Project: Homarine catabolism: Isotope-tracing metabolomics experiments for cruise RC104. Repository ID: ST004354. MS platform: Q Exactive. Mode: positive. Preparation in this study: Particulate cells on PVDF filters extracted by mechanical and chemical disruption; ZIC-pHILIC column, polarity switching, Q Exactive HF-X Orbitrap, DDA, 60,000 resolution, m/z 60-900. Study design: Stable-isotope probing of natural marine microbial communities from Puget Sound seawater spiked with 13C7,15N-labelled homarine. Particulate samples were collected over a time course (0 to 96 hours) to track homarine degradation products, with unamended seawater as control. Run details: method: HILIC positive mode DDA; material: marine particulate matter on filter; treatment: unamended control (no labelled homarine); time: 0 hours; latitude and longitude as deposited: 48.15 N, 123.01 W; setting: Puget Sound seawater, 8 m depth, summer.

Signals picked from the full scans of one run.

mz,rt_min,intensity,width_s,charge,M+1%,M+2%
304.9596,13.52,6.0e3,11,-,-,-
261.9458,13.54,1.4e4,76,-,-,-
324.9676,13.54,8.0e3,13,-,-,-
83.0562,13.54,7.1e3,10,-,-,-
142.0479,13.56,1.2e4,7,-,-,-
269.9737,13.56,8.9e3,116,-,-,-
82.0531,13.56,8.1e3,27,-,-,-
166.0733,13.56,8.0e3,40,-,-,-
544.9374,13.56,7.3e3,42,-,-,-
522.2024,13.59,1.4e4,26,-,-,-
86.0799,13.59,7.6e3,19,-,-,-
165.0302,13.59,7.2e3,78,-,-,-
289.9580,13.61,9.2e3,105,-,-,-
308.9567,13.61,7.9e3,24,-,-,-
499.9510,13.61,6.7e3,17,-,-,-
156.9825,13.64,1.7e4,85,-,-,-
303.9587,13.64,1.4e4,83,-,-,-
304.9366,13.64,1.0e4,92,-,-,-
304.9928,13.64,9.9e3,78,-,-,-
181.9942,13.64,8.9e3,71,-,-,-
558.9172,13.64,7.7e3,46,-,-,-
120.0326,13.64,6.2e3,15,-,-,-
496.9170,13.66,1.7e4,110,-,-,-
390.9392,13.66,1.1e4,76,-,-,-
187.1440,13.66,1.0e4,22,-,-,-
230.2476,13.66,8.1e3,65,-,-,-
416.9775,13.66,7.4e3,54,-,-,-
145.9854,13.66,7.2e3,79,-,-,-
95.0495,13.68,3.9e4,9,-,-,-
498.9144,13.68,8.2e3,77,-,-,-
226.1799,13.68,7.7e3,55,-,-,-
186.0359,13.68,7.2e3,30,-,-,-
112.0508,13.71,1.5e4,53,-,-,-
498.9498,13.71,1.1e4,27,-,-,-
123.3942,13.71,1.0e4,15,-,-,-
83.0177,13.71,6.3e3,39,-,-,-
368.9574,13.73,9.9e3,117,-,-,-
329.9638,13.73,7.9e3,59,-,-,-
104.0372,13.73,7.7e3,72,-,-,-
61.0485,13.73,6.2e3,33,-,-,-
199.0058,13.76,3.9e4,192,-,-,-
412.9471,13.76,1.4e4,113,-,-,-
126.0315,13.76,7.0e3,25,-,-,-
229.1990,13.76,6.1e3,39,-,-,-
523.8953,13.78,1.8e4,64,-,-,-
142.0480,13.78,1.2e4,13,-,-,-
294.9784,13.78,7.4e3,54,-,-,-
334.0891,13.81,1.6e4,99,-,-,-
359.1381,13.81,8.4e3,19,-,-,-
305.9563,13.81,6.8e3,46,-,-,-
138.0548,13.81,6.8e3,10,-,-,-
384.4025,13.81,6.3e3,15,-,-,-
226.0529,13.81,6.2e3,12,-,-,-
89.0795,13.81,5.9e3,10,-,-,-
179.1622,13.83,6.8e3,11,-,-,-
308.9566,13.83,6.3e3,8,-,-,-
184.0372,13.83,6.1e3,7,-,-,-
162.9289,13.85,1.2e4,68,-,-,-
162.9843,13.85,7.1e3,20,-,-,-
81.5211,13.85,6.9e3,12,-,-,-
190.9562,13.88,1.8e4,51,-,-,-
240.9854,13.88,1.1e4,100,-,-,-
503.9107,13.88,8.8e3,120,-,-,-
164.6118,13.88,6.2e3,30,-,-,-
315.0034,13.88,6.1e3,30,-,-,-
495.8826,13.88,6.1e3,38,-,-,-
123.0152,13.88,5.9e3,19,-,-,-
154.9476,13.90,2.1e4,46,-,-,-
142.0478,13.90,9.9e3,7,-,-,-
358.2007,13.90,9.5e3,35,-,-,-
125.0469,13.90,7.2e3,48,-,-,-
301.9516,13.90,7.0e3,69,-,-,-
126.0315,13.90,6.7e3,7,-,-,-
240.9979,13.92,3.2e4,192,-,-,-
180.0727,13.92,1.0e4,26,-,-,-
103.0869,13.92,9.3e3,76,-,-,-
159.0154,13.92,7.7e3,42,-,-,-
169.0469,13.92,6.7e3,23,-,-,-
272.1423,13.95,1.6e4,83,-,-,-
141.0063,13.95,8.1e3,14,-,-,-
221.9866,13.95,7.9e3,78,-,-,-
63.0641,13.95,7.7e3,98,-,-,-
230.0843,13.95,6.1e3,14,-,-,-
139.0501,13.95,6.1e3,15,-,-,-
101.0255,13.97,3.0e4,198,-,-,-
179.9966,13.97,2.4e4,191,-,-,-
374.9617,13.97,6.7e3,41,-,-,-
524.8962,14.00,9.8e3,29,-,-,-
470.9375,14.00,7.5e3,10,-,-,-
242.9954,14.00,7.4e3,22,-,-,-
89.0602,14.00,7.4e3,73,-,-,-
492.3230,14.00,7.4e3,15,-,-,-
119.0397,14.00,7.2e3,45,-,-,-
409.9837,14.00,6.5e3,26,-,-,-
133.0634,14.00,6.4e3,9,-,-,-
267.9761,14.02,2.9e4,180,1,27,-
229.9497,14.02,8.6e3,83,-,-,-
197.9718,14.02,8.6e3,123,-,-,-
206.9338,14.02,7.8e3,64,-,-,-
255.9621,14.05,1.0e4,88,-,-,-
304.9595,14.05,7.8e3,38,-,-,-
238.9505,14.05,7.8e3,38,-,-,-
188.9232,14.05,6.8e3,26,-,-,-
110.0603,14.05,5.9e3,22,-,-,-
346.9495,14.07,1.7e4,108,-,-,-
220.9193,14.07,1.6e4,76,-,-,-
142.0479,14.07,1.3e4,10,-,-,-
220.9898,14.07,9.3e3,89,-,-,-
117.0660,14.07,6.9e3,32,-,-,-
171.9592,14.09,2.7e4,154,-,-,-
126.0349,14.09,9.3e3,52,-,-,-
362.9269,14.09,8.4e3,26,-,-,-
415.9811,14.09,8.3e3,51,-,-,-
222.0571,14.09,6.1e3,40,-,-,-
288.9239,14.09,5.8e3,17,-,-,-
137.0559,14.12,6.1e3,32,-,-,-
206.1021,14.12,6.0e3,6,-,-,-
247.9602,14.14,1.9e4,86,-,-,-
142.0037,14.14,8.3e3,72,-,-,-
284.9877,14.17,2.8e4,192,-,-,-
173.9923,14.17,2.4e4,122,-,-,-
232.9835,14.17,2.3e4,124,-,-,-
525.8924,14.17,1.1e4,25,-,-,-
309.9535,14.17,7.9e3,53,-,-,-
512.8944,14.17,7.2e3,16,-,-,-
136.9497,14.17,6.0e3,17,-,-,-
219.9891,14.19,2.5e4,106,-,-,-
239.9638,14.19,2.3e4,115,-,-,-
156.9825,14.19,1.7e4,22,-,-,-
182.0338,14.19,1.4e4,49,-,-,-
62.9824,14.19,1.2e4,82,-,-,-
212.9382,14.19,1.2e4,69,-,-,-
345.9413,14.19,1.1e4,51,-,-,-
244.9343,14.19,9.1e3,98,-,-,-
254.9986,14.19,8.8e3,123,-,-,-
324.9676,14.19,8.5e3,36,-,-,-
121.9731,14.19,7.9e3,52,-,-,-
648.8843,14.19,7.1e3,20,-,-,-
283.9537,14.21,1.0e4,64,-,-,-
142.1226,14.21,7.6e3,46,-,-,-
684.2549,14.21,7.4e3,12,-,-,-
669.8644,14.21,7.0e3,9,-,-,-
209.0518,14.21,6.7e3,36,-,-,-
311.9550,14.21,6.4e3,26,-,-,-
184.0372,14.21,6.2e3,16,-,-,-
359.1382,14.21,5.8e3,9,-,-,-
142.0479,14.24,1.3e4,27,-,-,-
114.9555,14.24,9.7e3,69,-,-,-
498.9145,14.24,9.2e3,23,-,-,-
649.8810,14.24,8.5e3,59,-,-,-
140.0167,14.24,8.3e3,106,-,-,-
280.0017,14.24,8.1e3,106,-,-,-
123.0152,14.24,6.6e3,39,-,-,-
315.0033,14.24,6.3e3,13,-,-,-
157.9793,14.26,1.9e4,187,-,-,-
517.8908,14.26,1.1e4,123,-,-,-
254.9653,14.26,9.0e3,88,-,-,-
168.0253,14.26,7.0e3,58,-,-,-
384.4022,14.26,7.0e3,19,-,-,-
317.0776,14.26,6.9e3,33,-,-,-
642.8867,14.26,6.6e3,43,-,-,-
543.9409,14.26,6.2e3,28,-,-,-
273.2532,14.29,9.2e3,173,-,-,-
243.2064,14.29,7.8e3,51,-,-,-
161.9987,14.29,7.4e3,56,-,-,-
101.0349,14.29,7.3e3,125,-,-,-
663.8603,14.29,6.2e3,10,-,-,-
328.9774,14.31,3.0e4,191,-,-,-
128.9535,14.31,1.8e4,79,-,-,-
237.0006,14.31,1.6e4,84,-,-,-
345.9154,14.31,9.5e3,65,-,-,-
203.9555,14.31,9.3e3,66,-,-,-
252.1438,14.31,7.8e3,52,-,-,-
88.1125,14.31,7.8e3,19,-,-,-
237.9538,14.31,6.8e3,42,-,-,-
596.2388,14.31,6.5e3,9,-,-,-
162.9843,14.31,6.3e3,16,-,-,-
65.0267,14.31,5.9e3,47,-,-,-
253.9645,14.34,3.2e4,113,-,-,-
96.9577,14.34,3.0e4,103,-,-,-
198.0116,14.34,1.3e4,32,-,-,-
222.9523,14.34,1.2e4,86,-,-,-
418.9514,14.34,9.7e3,120,-,-,-
224.9871,14.34,9.3e3,25,-,-,-
497.9177,14.34,8.5e3,27,-,-,-
426.9478,14.34,7.1e3,29,-,-,-
268.9767,14.34,7.1e3,9,-,-,-
149.1171,14.34,6.8e3,19,-,-,-
88.0220,14.34,6.4e3,9,-,-,-
245.9683,14.36,8.6e3,52,-,-,-
305.9562,14.36,7.6e3,29,-,-,-
186.9439,14.38,1.9e4,91,-,-,-
166.0732,14.38,7.5e3,27,-,-,-
261.1430,14.41,7.6e3,13,-,-,-
167.0430,14.41,5.8e3,9,-,-,-
123.0656,14.43,7.7e3,49,-,-,-
273.1263,14.43,7.3e3,78,-,-,-
282.9691,14.46,4.1e4,6,-,-,-
286.0008,14.46,1.3e4,6,-,-,-
104.0372,14.46,6.5e3,23,-,-,-
81.5210,14.46,6.3e3,9,-,-,-
258.9543,14.48,2.2e4,9,-,-,-
242.9768,14.48,2.2e4,6,-,-,-
240.9563,14.48,1.6e4,6,-,-,-
468.9037,14.48,1.3e4,9,-,-,-
379.9375,14.48,1.2e4,49,-,-,-
260.9873,14.48,1.2e4,10,-,-,-
364.9444,14.48,9.9e3,7,-,-,-
327.9930,14.48,7.0e3,13,-,-,-
270.1478,14.50,1.7e4,6,-,-,-
131.0815,14.50,5.8e3,21,-,-,-
585.8744,14.53,1.4e4,42,-,-,-
123.0552,14.53,9.0e3,19,-,-,-
229.1989,14.53,7.3e3,53,-,-,-
240.1420,14.53,7.1e3,37,-,-,-
223.0499,14.53,6.9e3,14,-,-,-
133.0971,14.53,6.4e3,23,-,-,-
261.0366,14.55,1.2e4,13,-,-,-
112.0952,14.55,9.8e3,57,-,-,-
355.3678,14.55,9.5e3,83,-,-,-
290.2685,14.55,9.4e3,32,-,-,-
492.3231,14.55,8.6e3,25,-,-,-
278.0632,14.55,6.7e3,12,-,-,-
179.1622,14.55,6.5e3,13,-,-,-
195.1218,14.55,6.4e3,20,-,-,-
220.1330,14.58,1.9e4,139,-,-,-
98.9845,14.58,1.4e4,31,-,-,-
416.0789,14.58,1.0e4,10,-,-,-
136.9708,14.58,8.7e3,108,-,-,-
153.0505,14.58,7.8e3,34,-,-,-
179.0636,14.58,7.5e3,164,-,-,-
138.0548,14.58,7.4e3,17,-,-,-
61.0484,14.60,9.8e3,86,-,-,-
285.0040,14.60,8.6e3,17,-,-,-
229.0720,14.60,7.3e3,31,-,-,-
61.0403,14.62,3.8e4,50,-,-,-
178.1225,14.62,9.3e3,255,-,-,-
208.1694,14.62,9.1e3,54,-,-,-
206.9903,14.62,8.9e3,31,-,-,-
471.8812,14.62,7.9e3,11,-,-,-
222.1121,14.62,6.6e3,11,-,-,-
251.9152,14.65,1.1e4,18,-,-,-
83.0381,14.65,1.0e4,127,-,-,-
187.1262,14.65,8.4e3,51,-,-,-
230.2475,14.65,7.9e3,13,-,-,-
262.0339,14.67,3.8e4,32,-,-,-
150.0266,14.67,8.6e3,60,-,-,-
256.1652,14.67,7.3e3,19,-,-,-
259.1689,14.67,7.2e3,12,-,-,-
313.1429,14.69,1.4e4,67,-,-,-
239.0180,14.69,1.1e4,21,-,-,-
199.1691,14.69,1.0e4,36,-,-,-
163.0751,14.69,8.0e3,47,-,-,-
294.9375,14.72,3.0e4,25,-,-,-
596.9941,14.72,1.5e4,13,-,-,-
297.0563,14.72,1.5e4,22,-,-,-
495.8688,14.72,1.2e4,39,-,-,-
711.9885,14.72,1.0e4,19,-,-,-
340.9439,14.72,9.1e3,46,-,-,-
450.8954,14.72,7.1e3,13,-,-,-
367.9580,14.74,4.3e4,18,-,-,-
264.0131,14.74,3.5e4,26,-,-,-
765.4938,14.74,3.1e4,16,-,-,-
483.8986,14.74,3.1e4,18,-,-,-
177.9479,14.74,2.5e4,24,-,-,-
296.9719,14.74,2.4e4,21,-,-,-
881.4856,14.74,2.3e4,11,1,28,-
880.4870,14.74,2.3e4,18,-,-,-
712.9519,14.74,1.8e4,22,-,-,-
496.8649,14.74,1.8e4,42,-,-,-
699.9057,14.74,1.7e4,18,-,-,-
395.9510,14.74,1.6e4,19,-,-,-
134.0319,14.74,1.4e4,18,-,-,-
276.0527,14.74,1.4e4,19,-,-,-
336.0011,14.74,1.2e4,26,-,-,-
195.9586,14.74,1.2e4,29,-,-,-
535.5060,14.74,1.1e4,20,-,-,-
263.9938,14.74,1.0e4,32,-,-,-
231.9943,14.74,1.0e4,19,-,-,-
88.1125,14.74,9.5e3,25,-,-,-
827.9458,14.74,9.1e3,18,-,-,-
625.8393,14.74,9.1e3,35,-,-,-
190.0496,14.74,8.4e3,28,-,-,-
127.0866,14.74,8.4e3,93,-,-,-
139.9788,14.74,7.2e3,9,-,-,-
222.9868,14.74,6.9e3,12,-,-,-
575.9765,14.75,4.2e4,16,-,-,-
103.0506,14.75,4.0e4,28,-,-,-
293.9905,14.75,3.9e4,22,-,-,-
482.9644,14.75,3.5e4,19,-,-,-
368.9048,14.75,3.2e4,19,-,-,-
766.4917,14.75,3.2e4,13,-,-,-
116.0013,14.75,2.7e4,9,-,-,-
597.9583,14.75,2.6e4,21,-,-,-
469.9181,14.75,2.5e4,18,-,-,-
826.8842,14.75,2.2e4,18,-,-,-
310.9521,14.75,2.2e4,16,-,-,-
651.4986,14.75,1.8e4,8,-,-,-
713.8864,14.75,1.4e4,12,-,-,-
279.9607,14.75,1.3e4,21,-,-,-
577.9721,14.75,1.3e4,12,-,-,-
91.5428,14.75,1.1e4,29,-,-,-
461.9273,14.75,9.0e3,41,-,-,-
142.1225,14.75,9.0e3,52,-,-,-
247.0200,14.75,8.7e3,32,-,-,-
290.2686,14.75,8.6e3,38,-,-,-
149.1169,14.75,8.4e3,15,-,-,-
759.4514,14.75,7.4e3,12,-,-,-
483.9074,14.75,6.6e3,12,-,-,-
494.8681,14.78,4.0e4,42,-,-,-
367.9704,14.78,3.9e4,23,-,-,-
460.9822,14.78,3.8e4,9,-,-,-
161.9703,14.78,3.7e4,22,-,-,-
249.0181,14.78,3.2e4,11,-,-,-
161.0589,14.78,3.1e4,19,-,-,-
345.9883,14.78,2.8e4,18,-,-,-
364.0139,14.78,2.6e4,15,-,-,-
235.9502,14.78,2.5e4,26,-,-,-
448.8987,14.78,2.2e4,18,-,-,-
179.0095,14.78,1.9e4,23,-,-,-
650.4998,14.78,1.7e4,22,-,-,-
179.9809,14.78,1.7e4,28,-,-,-
99.5315,14.78,1.7e4,38,-,-,-
254.9725,14.78,1.4e4,23,-,-,-
153.9569,14.78,1.3e4,23,-,-,-
234.1850,14.78,1.3e4,42,-,-,-
353.9970,14.78,1.2e4,22,-,-,-
115.0602,14.78,1.1e4,18,-,-,-
409.9313,14.78,1.1e4,14,-,-,-
278.0114,14.78,9.5e3,31,-,-,-
482.0003,14.78,7.7e3,13,-,-,-
551.8721,14.78,7.7e3,24,-,-,-
464.8763,14.78,7.6e3,16,-,-,-
250.9875,14.78,7.6e3,13,-,-,-
101.0794,14.78,7.5e3,150,-,-,-
817.9477,14.78,7.1e3,14,-,-,-
249.0210,14.80,4.1e4,18,-,-,-
60.0581,14.80,3.9e4,39,-,-,-
470.8808,14.80,3.3e4,42,-,-,-
252.9641,14.80,2.2e4,25,-,-,-
365.0193,14.80,2.2e4,15,-,-,-
598.8921,14.80,2.1e4,19,-,-,-
236.0737,14.80,1.7e4,18,-,-,-
511.8948,14.80,1.6e4,42,-,-,-
274.2737,14.80,1.4e4,12,-,-,-
296.9346,14.80,1.1e4,19,-,-,-
245.0203,14.80,1.1e4,31,-,-,-
186.1851,14.80,1.1e4,42,-,-,-
609.8617,14.80,1.0e4,26,-,-,-
60.0673,14.80,9.6e3,12,-,-,-
252.0130,14.80,9.4e3,14,-,-,-
814.8994,14.80,9.0e3,14,-,-,-
462.9781,14.80,8.5e3,8,-,-,-
409.9685,14.80,7.4e3,21,-,-,-
369.9546,14.80,7.0e3,11,-,-,-
163.9680,14.80,6.7e3,18,-,-,-
200.2007,14.80,6.1e3,14,-,-,-
299.9300,14.80,6.0e3,12,-,-,-
220.0234,14.82,2.2e4,23,-,-,-
422.8978,14.82,1.8e4,32,-,-,-
232.9991,14.82,1.4e4,18,-,-,-
280.9574,14.82,1.2e4,26,-,-,-
222.9674,14.82,8.6e3,31,-,-,-
816.9485,14.82,8.3e3,9,-,-,-
140.0817,14.82,8.3e3,34,-,-,-
295.9878,14.82,6.1e3,10,-,-,-
199.0534,14.82,5.9e3,15,-,-,-
83.5363,14.85,1.6e4,25,-,-,-
210.0582,14.85,1.3e4,59,-,-,-
472.8772,14.85,1.0e4,29,-,-,-
89.0602,14.85,8.7e3,49,-,-,-
683.8292,14.85,8.4e3,22,-,-,-
513.8917,14.85,8.4e3,41,-,-,-
256.2631,14.87,1.6e4,46,-,-,-
228.2320,14.87,1.3e4,41,-,-,-
492.3231,14.87,8.9e3,20,-,-,-
195.1226,14.87,8.1e3,14,-,-,-
232.1138,14.87,6.8e3,8,-,-,-
246.0275,14.89,2.4e4,32,-,-,-
223.0500,14.89,8.2e3,24,-,-,-
182.0331,14.89,7.9e3,16,-,-,-
141.1133,14.89,7.4e3,39,-,-,-
117.1024,14.92,9.0e3,96,-,-,-
134.0963,14.92,7.7e3,85,-,-,-
252.1438,14.92,7.6e3,31,-,-,-
107.0606,14.92,5.9e3,13,-,-,-
499.8236,14.97,7.2e3,13,-,-,-
131.0815,14.97,7.0e3,59,-,-,-
266.9765,14.99,1.7e4,33,-,-,-
158.9860,14.99,7.6e3,202,-,-,-
240.1421,14.99,7.5e3,69,-,-,-
226.0529,14.99,7.0e3,26,-,-,-
584.8128,14.99,6.6e3,10,-,-,-
343.2951,15.02,1.5e4,49,-,-,-
396.3943,15.02,9.2e3,158,-,-,-
585.8616,15.02,8.4e3,19,-,-,-
815.8624,15.04,8.0e3,10,-,-,-
88.0220,15.04,8.0e3,28,-,-,-
486.8578,15.04,7.4e3,16,-,-,-
193.1334,15.04,7.2e3,85,-,-,-
